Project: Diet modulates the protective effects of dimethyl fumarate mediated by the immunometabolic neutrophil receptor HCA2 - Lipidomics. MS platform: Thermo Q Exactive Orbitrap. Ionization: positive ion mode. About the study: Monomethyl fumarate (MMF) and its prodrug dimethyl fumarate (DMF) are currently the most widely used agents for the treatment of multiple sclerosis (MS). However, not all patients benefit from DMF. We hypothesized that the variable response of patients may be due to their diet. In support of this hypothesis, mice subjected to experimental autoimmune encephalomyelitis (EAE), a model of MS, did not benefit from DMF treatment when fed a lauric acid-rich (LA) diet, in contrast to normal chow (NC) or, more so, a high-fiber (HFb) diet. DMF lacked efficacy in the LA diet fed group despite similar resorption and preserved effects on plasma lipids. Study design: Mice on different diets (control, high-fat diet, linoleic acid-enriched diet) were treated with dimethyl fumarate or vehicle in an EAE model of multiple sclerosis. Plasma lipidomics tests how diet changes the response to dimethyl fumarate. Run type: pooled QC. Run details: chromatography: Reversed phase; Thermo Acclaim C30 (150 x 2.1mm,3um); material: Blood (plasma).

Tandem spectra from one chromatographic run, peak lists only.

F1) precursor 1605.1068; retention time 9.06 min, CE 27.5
	810.621;55
	622.210;53
	532.348;46
	459.017;58
	357.581;48
	202.678;36
	184.073;100
	161.935;33
	150.248;32
	149.114;32
	145.518;30
	137.530;30
	133.998;30
	118.133;30

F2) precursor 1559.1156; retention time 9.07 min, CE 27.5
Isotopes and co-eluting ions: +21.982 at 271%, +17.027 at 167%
	1358.751;9
	991.752;7
	886.719;7
	505.471;5
	478.325;8
	339.872;5
	258.369;5
	256.957;5
	184.074;100
	174.790;5

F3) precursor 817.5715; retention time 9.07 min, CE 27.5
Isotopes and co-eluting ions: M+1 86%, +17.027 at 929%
	743.669;11
	686.951;12
	184.074;32
	126.929;9
	91.952;100
	67.987;8

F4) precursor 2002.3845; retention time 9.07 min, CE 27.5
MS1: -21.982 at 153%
	1539.443;100
	948.257;93
	328.901;72
	252.537;66
	184.073;86
	180.930;56

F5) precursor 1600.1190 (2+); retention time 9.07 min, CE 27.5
	2714.317;100
	2546.944;77
	1895.272;79
	1503.118;83
	1194.175;69
	807.262;74
	371.200;52
	240.111;40

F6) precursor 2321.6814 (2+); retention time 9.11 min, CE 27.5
	1538.120;8
	830.571;14
	804.553;9
	781.557;25
	780.554;100
	771.496;8
	745.483;6
	722.485;14
	721.481;60
	647.504;12
	621.487;5
	598.491;14
	597.488;64
	575.507;11

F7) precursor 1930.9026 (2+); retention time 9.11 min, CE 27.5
	806.568;13
	805.559;8
	804.554;12
	782.562;8
	781.557;49
	780.554;100
	745.477;9
	722.484;25
	721.480;63
	623.502;9
	621.488;15
	598.491;29
	597.487;73
	575.505;19

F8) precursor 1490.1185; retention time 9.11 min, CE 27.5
	185.078;6
	184.074;100

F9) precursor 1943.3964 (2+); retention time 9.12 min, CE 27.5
	831.573;8
	830.570;16
	782.560;10
	781.557;45
	780.554;100
	771.496;15
	722.483;23
	721.481;54
	648.506;9
	647.502;20
	598.490;25
	597.487;71
	576.508;8
	575.504;16

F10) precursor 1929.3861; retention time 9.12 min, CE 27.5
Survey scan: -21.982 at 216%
	804.554;17
	781.558;12
	780.554;80
	745.483;17
	722.480;13
	721.481;68
	621.488;38
	598.491;20
	597.487;100
	575.504;31
	502.331;12
	198.089;25
	184.073;19
	146.982;48

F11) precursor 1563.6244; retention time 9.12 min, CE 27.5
	781.559;12
	780.554;30
	771.498;7
	722.484;9
	721.481;31
	647.502;23
	622.487;11
	621.492;13
	598.486;17
	597.488;68
	575.504;19
	198.089;8
	184.074;100
	146.982;47

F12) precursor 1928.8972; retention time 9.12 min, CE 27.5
	780.556;60
	779.051;14
	778.043;12
	745.484;14
	721.478;46
	621.492;27
	597.485;100
	575.506;38
	503.335;17
	502.333;36
	478.332;26
	198.089;41
	184.074;37
	146.982;42
